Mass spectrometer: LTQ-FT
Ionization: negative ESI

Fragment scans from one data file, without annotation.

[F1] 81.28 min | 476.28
279.23	100

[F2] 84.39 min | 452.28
255.21	100

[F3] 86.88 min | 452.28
255.21	100

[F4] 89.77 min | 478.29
281.31	100
